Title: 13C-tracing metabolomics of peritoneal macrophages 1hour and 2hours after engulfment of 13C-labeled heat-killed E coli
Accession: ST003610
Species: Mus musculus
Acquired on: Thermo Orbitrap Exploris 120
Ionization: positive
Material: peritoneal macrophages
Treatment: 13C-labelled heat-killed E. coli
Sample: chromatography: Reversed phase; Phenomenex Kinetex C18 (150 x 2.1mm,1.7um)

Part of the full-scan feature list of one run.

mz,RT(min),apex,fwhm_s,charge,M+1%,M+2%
165.991,3.74,5.1e6,2,1,5,36
156.991,3.74,4.1e6,3,1,4,41
112.518,3.74,3.5e6,3,-,-,-
115.964,3.74,3.3e6,3,-,-,-
142.991,3.74,1.5e6,3,-,-,-
117.960,3.74,1.3e6,4,-,-,-
181.988,3.74,1.2e6,3,-,-,-
161.970,3.74,1.2e6,3,-,-,-
133.033,3.74,1.1e6,3,-,-,-
90.507,3.75,2.2e7,3,-,-,-
111.522,3.75,1.8e7,3,-,-,-
111.519,3.75,5.3e6,2,1,5,4
100.011,3.75,1.1e6,3,-,-,-
330.916,3.75,1.1e6,3,-,-,-
109.522,3.75,4.4e6,3,-,-,-
167.013,3.75,3.7e6,2,1,8,-
125.986,3.75,3.6e6,2,-,-,-
122.547,3.75,3.6e6,2,-,-,-
89.008,3.75,1.7e6,3,-,-,-
98.014,3.75,1.7e6,3,-,-,-
101.509,3.75,1.5e6,3,-,-,-
91.009,3.75,1.2e6,3,-,-,-
112.517,3.75,1.1e6,4,-,-,-
289.889,3.75,1.1e6,2,-,-,-
110.020,3.76,1.0e8,1,1,0,1
98.512,3.76,6.2e7,2,-,-,-
89.507,3.76,6.1e7,1,-,-,-
102.034,3.76,2.4e7,3,-,-,-
113.964,3.76,1.3e7,2,-,-,-
90.526,3.76,8.6e6,2,-,-,-
163.991,3.76,2.5e6,2,-,-,-
102.536,3.76,1.9e6,2,-,-,-
68.993,3.76,1.6e6,1,-,-,-
124.087,3.76,2.2e6,2,-,-,-
85.076,3.76,1.8e6,2,-,-,-
89.507,3.77,4.8e7,1,1,0,-
130.522,3.77,4.8e6,4,-,-,-
113.071,3.77,2.0e6,3,-,-,-
111.020,3.77,1.5e8,2,1,0,-
182.985,3.77,3.2e7,10,1,5,-
141.959,3.77,1.3e7,5,-,-,-
205.017,3.77,5.1e6,4,1,6,-
119.014,3.77,4.3e6,3,-,-,-
195.993,3.77,3.2e6,4,-,-,-
88.509,3.77,2.6e6,2,-,-,-
180.990,3.77,1.9e6,9,1,21,-
77.999,3.77,1.5e6,2,-,-,-
108.023,3.77,1.2e6,3,-,-,-
178.991,3.77,1.1e6,5,-,-,-
110.020,3.78,1.4e8,2,-,-,-
154.990,3.78,3.0e7,11,1,4,-
110.522,3.78,1.2e7,5,-,-,-
109.023,3.78,9.0e6,10,1,2,-
130.533,3.78,4.8e6,3,-,-,-
110.521,3.78,3.4e6,10,-,-,-
167.999,3.78,2.7e6,4,-,-,-
116.524,3.78,2.5e6,4,1,10,-
68.993,3.78,2.0e6,2,-,-,-
165.983,3.78,1.6e6,5,-,-,-
328.915,3.78,1.3e6,4,-,-,-
99.014,3.78,4.9e6,21,-,-,-
97.515,3.78,4.1e6,5,-,-,-
90.009,3.78,3.8e6,24,-,-,-
159.969,3.78,3.1e6,14,-,-,-
152.995,3.78,1.6e6,11,-,-,-
524.371,3.78,1.3e6,4,1,35,-
90.007,3.78,1.0e6,21,-,-,-
111.020,3.79,8.0e7,2,1,1,5
110.519,3.79,2.1e6,5,-,-,-
126.972,3.79,1.7e6,5,-,-,-
140.951,3.79,1.4e6,4,-,-,-
138.995,3.79,1.0e6,7,-,-,-
98.512,3.79,6.9e7,3,-,-,-
90.507,3.79,8.7e6,3,-,-,-
172.956,3.79,3.0e6,2,1,6,-
115.964,3.79,2.2e6,4,-,-,-
169.977,3.79,1.1e6,13,-,-,-
111.969,3.79,1.0e6,25,-,-,-
89.507,3.80,5.8e7,3,-,-,-
111.522,3.80,4.5e6,1,-,-,-
88.509,3.80,3.4e6,7,-,-,-
131.974,3.80,1.9e6,1,-,-,-
68.993,3.80,1.8e6,3,-,-,-
346.009,3.80,9.6e5,4,-,-,-
156.991,3.81,2.5e6,1,-,-,-
113.964,3.81,1.8e7,5,1,2,-
172.956,3.81,3.2e6,6,1,4,33
158.961,3.81,2.6e6,3,1,5,-
202.078,3.81,1.6e6,49,-,-,-
110.020,3.82,1.3e8,3,-,-,-
118.528,3.83,3.3e6,11,-,-,-
282.910,3.83,2.8e6,4,-,-,-
98.512,3.83,6.3e7,3,1,11,-
131.974,3.83,2.4e6,2,-,-,-
89.507,3.83,5.3e7,2,-,-,-
111.020,3.85,3.0e7,1,1,0,-
112.018,3.85,1.3e7,5,-,-,-
77.999,3.85,1.8e6,8,-,-,-
141.959,3.85,8.8e6,16,-,-,-
131.974,3.85,2.6e6,1,-,-,-
110.020,3.86,1.1e8,2,-,-,-
90.507,3.86,3.5e6,5,-,-,-
115.964,3.86,1.3e6,2,-,-,-
110.020,3.87,1.1e8,1,-,-,-
89.507,3.87,5.1e7,1,-,-,-
68.994,3.87,1.6e6,5,-,-,-
89.507,3.87,5.1e7,3,-,-,-
111.020,3.87,2.7e7,5,-,-,-
113.964,3.87,1.7e7,4,-,-,-
156.991,3.87,1.6e6,8,-,-,-
110.020,3.88,9.7e7,2,-,-,-
98.512,3.89,6.0e7,2,-,-,-
81.521,3.92,1.5e6,4,-,-,-
110.020,3.92,8.0e7,3,-,-,-
110.522,3.92,6.4e6,2,-,-,-
89.507,3.93,3.8e7,2,-,-,-
112.018,3.93,7.1e6,12,-,-,-
97.515,3.93,3.0e6,2,-,-,-
90.507,3.93,1.9e6,1,-,-,-
98.512,3.94,5.1e7,3,-,-,-
88.509,3.94,2.5e6,2,-,-,-
90.507,3.95,1.8e6,1,-,-,-
68.993,3.95,1.5e6,3,-,-,-
89.507,3.96,4.4e7,3,-,-,-
184.985,3.96,1.7e6,1,-,-,-
110.020,3.97,7.5e7,1,-,-,-
109.023,3.97,5.1e6,3,1,2,-
98.512,3.97,5.6e7,1,-,-,-
89.507,3.97,4.2e7,2,-,-,-
77.999,3.97,1.6e6,2,-,-,-
113.964,3.97,1.6e7,3,-,-,-
90.507,3.98,1.6e6,4,-,-,-
171.993,3.98,1.3e6,5,1,7,-
88.509,3.98,2.4e6,2,-,-,-
89.507,3.99,4.6e7,2,1,0,-
110.020,3.99,7.6e7,5,-,-,-
111.020,3.99,1.3e7,4,-,-,-
199.988,3.99,2.8e6,11,1,6,-
118.528,3.99,2.6e6,5,-,-,-
68.993,3.99,1.7e6,1,-,-,-
89.507,4.00,4.7e7,1,-,-,-
99.512,4.00,4.1e6,7,-,-,-
88.509,4.00,2.7e6,3,-,-,-
169.977,4.00,1.5e6,10,1,5,-
201.008,4.00,1.1e6,15,-,-,-
186.956,4.00,2.7e6,14,1,5,-
176.972,4.01,1.3e6,3,1,3,-
89.507,4.01,4.7e7,2,-,-,-
68.994,4.01,2.1e6,2,-,-,-
89.507,4.02,4.5e7,1,-,-,-
97.515,4.02,3.8e6,11,-,-,-
287.889,4.02,1.7e6,20,-,-,-
171.993,4.02,1.3e6,1,-,-,-
171.993,4.03,1.5e6,1,-,-,-
98.512,4.03,6.2e7,5,1,0,-
113.964,4.03,1.7e7,4,-,-,-
77.999,4.03,1.9e6,5,-,-,-
89.507,4.04,4.6e7,2,-,-,-
158.961,4.04,8.4e6,18,1,3,-
131.974,4.04,3.0e6,11,-,-,-
159.969,4.04,2.8e6,4,1,4,-
176.972,4.04,1.5e6,2,-,-,-
98.512,4.04,6.1e7,1,-,-,-
110.522,4.04,6.4e6,4,-,-,-
68.993,4.04,1.6e6,1,-,-,-
186.956,4.05,2.6e6,4,-,-,-
90.507,4.05,1.3e6,2,-,-,-
171.993,4.05,1.5e6,4,1,8,-
99.013,4.05,1.4e6,25,-,-,-
98.512,4.06,6.0e7,1,-,-,-
113.964,4.06,1.6e7,4,-,-,-
88.509,4.06,2.8e6,4,-,-,-
81.521,4.06,1.2e6,4,-,-,-
110.020,4.06,6.4e7,3,-,-,-
89.507,4.06,4.2e7,2,-,-,-
113.964,4.06,1.5e7,1,-,-,-
98.512,4.07,6.0e7,4,-,-,-
159.969,4.07,2.6e6,3,-,-,-
109.023,4.08,3.4e6,6,-,-,-
89.507,4.09,3.9e7,2,1,0,-
77.999,4.09,1.7e6,3,-,-,-
171.993,4.09,1.4e6,2,1,7,-
199.988,4.10,1.8e6,6,-,-,-
110.522,4.10,4.7e6,6,-,-,-
131.974,4.10,2.1e6,2,-,-,-
89.507,4.11,3.8e7,1,1,3,1
186.956,4.11,2.1e6,4,-,-,-
184.986,4.11,1.1e6,2,-,-,-
111.020,4.11,9.3e6,5,-,-,-
110.522,4.12,4.1e6,2,-,-,-
99.512,4.12,3.5e6,1,-,-,-
98.512,4.13,4.9e7,2,1,0,-
89.507,4.13,3.5e7,1,-,-,-
90.507,4.13,1.2e6,4,-,-,-
89.507,4.14,3.2e7,1,-,-,-
99.512,4.14,3.4e6,6,-,-,-
99.014,4.14,2.8e6,1,-,-,-
110.522,4.14,3.5e6,1,-,-,-
90.507,4.14,1.1e6,3,-,-,-
184.986,4.14,1.1e6,2,-,-,-
